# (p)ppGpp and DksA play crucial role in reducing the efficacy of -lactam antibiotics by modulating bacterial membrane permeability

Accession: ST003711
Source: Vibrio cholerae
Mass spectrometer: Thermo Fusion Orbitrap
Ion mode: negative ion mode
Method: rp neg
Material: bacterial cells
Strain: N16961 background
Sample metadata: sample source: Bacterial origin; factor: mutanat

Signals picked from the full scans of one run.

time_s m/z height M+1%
632 761.459 3.7e4 38
634 716.524 2.6e5 47
634 721.493 2.5e5 19
634 691.456 2.0e5 37
634 756.480 1.1e5 44
634 747.520 1.0e5 41
634 759.519 3.8e4 54
636 309.174 2.1e6 15
636 690.498 1.3e5 17
636 377.162 3.8e4 -
638 279.164 4.0e4 -
640 269.212 1.1e6 16
640 321.174 6.2e4 -
641 323.169 1.7e5 20
641 447.144 4.2e4 15
643 379.156 3.5e5 19
643 311.235 3.9e4 20
645 311.169 2.7e7 20
645 275.169 8.5e5 15
647 353.200 6.7e5 17
647 362.247 7.0e4 -
647 311.237 4.2e4 18
652 421.227 6.1e5 20
652 397.227 3.1e5 20
654 754.464 6.4e4 45
655 686.477 1.9e6 41
655 452.278 7.2e4 -
657 662.477 4.4e6 40
657 730.464 1.6e5 43
657 441.253 1.4e5 18
659 132.923 6.0e4 -
661 485.279 4.8e4 -
662 293.179 4.4e6 15
664 452.278 1.1e6 23
664 271.228 1.5e5 -
668 325.184 2.1e7 20
668 337.184 7.1e4 20
670 393.172 2.3e5 21
673 478.294 8.3e5 24
673 690.509 2.4e5 43
673 369.220 5.5e4 21
675 719.487 2.5e6 43
675 297.244 1.4e5 -
675 728.524 9.7e4 51
675 787.475 6.0e4 43
675 754.464 5.4e4 40
677 714.508 5.0e5 44
678 634.446 1.8e5 35
678 271.228 5.0e4 -
685 337.206 3.6e5 19
689 351.291 1.4e5 19
691 339.200 7.9e6 20
691 483.273 1.9e5 23
693 688.493 6.0e6 42
700 381.232 1.3e5 23
701 407.188 5.9e4 18
701 226.995 5.4e4 -
701 68.996 5.1e4 -
703 756.480 2.7e5 43
703 80.975 7.6e4 -
703 751.488 4.9e4 45
705 745.503 5.6e5 44
705 717.472 4.5e5 41
705 509.289 1.1e5 26
705 176.998 4.8e4 -
705 209.004 3.7e4 -
707 194.989 4.7e4 -
707 824.468 4.1e4 -
709 110.976 7.7e4 -
709 101.934 4.1e4 -
709 144.992 4.0e4 -
710 714.508 9.9e5 42
710 158.978 1.7e5 14
710 818.451 9.1e4 44
710 787.475 7.1e4 46
710 425.258 5.5e4 21
710 782.496 4.8e4 53
710 130.992 4.4e4 -
710 99.926 3.7e4 -
712 115.921 6.6e5 -
712 130.944 3.9e5 -
712 100.933 3.7e5 -
712 132.923 1.2e5 -
712 116.921 7.8e4 8
712 131.944 4.3e4 -
714 174.956 1.8e6 3
714 304.914 2.3e5 5
714 146.961 9.9e4 -
714 144.923 6.4e4 -
714 288.937 5.8e4 10
714 160.842 4.6e4 -
714 162.839 3.9e4 -
714 166.924 3.9e4 -
716 372.902 9.8e4 7
716 799.454 5.8e4 43
716 825.470 3.9e4 -
718 164.927 1.3e5 -
718 134.875 6.6e4 -
718 321.904 4.9e4 -
719 170.833 5.3e5 5
719 242.944 3.4e5 5
719 168.836 3.4e5 -
719 191.946 2.0e5 -
719 310.931 1.5e5 -
719 174.829 1.1e5 -
719 440.889 8.4e4 10
719 136.872 7.6e4 9
719 180.862 7.2e4 -
719 174.827 6.1e4 13
719 178.865 5.9e4 -
719 508.877 4.8e4 -
719 232.915 4.4e4 -
721 259.934 9.8e4 -
721 197.852 7.2e4 -
721 195.855 6.3e4 -
721 300.902 4.0e4 -
723 198.923 4.8e4 -
723 154.933 4.4e4 -
723 208.936 3.7e4 -
725 378.919 1.1e5 -
725 327.921 5.0e4 -
726 226.966 6.0e4 -
726 543.213 5.3e4 26
728 119.947 1.0e5 -
728 102.957 9.6e4 -
728 215.922 5.0e4 -
728 395.909 4.5e4 -
730 446.906 5.4e4 8
730 128.959 5.0e4 -
730 514.894 4.1e4 -
732 238.932 3.8e4 -
737 265.951 4.5e4 -
737 333.938 4.4e4 -
739 316.948 8.9e4 -
741 248.961 1.5e5 -
744 384.936 4.5e4 10
748 128.959 4.0e4 -
755 230.956 4.7e4 -
755 152.978 4.7e4 -
760 128.959 4.0e4 -
762 134.865 4.2e4 -
765 132.868 7.1e4 -
767 80.975 7.0e4 -
771 96.969 3.7e4 -
776 111.020 4.2e4 -
778 150.983 4.5e4 -
781 80.975 6.0e4 -
781 122.025 5.5e4 -
798 190.928 2.8e5 -
798 187.861 2.1e5 -
798 146.938 1.9e5 -
798 189.858 1.3e5 -
798 214.880 8.4e4 -
798 258.916 5.0e4 -
798 207.919 4.5e4 -
798 180.900 3.9e4 -
801 119.947 5.3e4 -
806 87.009 6.3e4 5
808 119.947 5.1e4 -
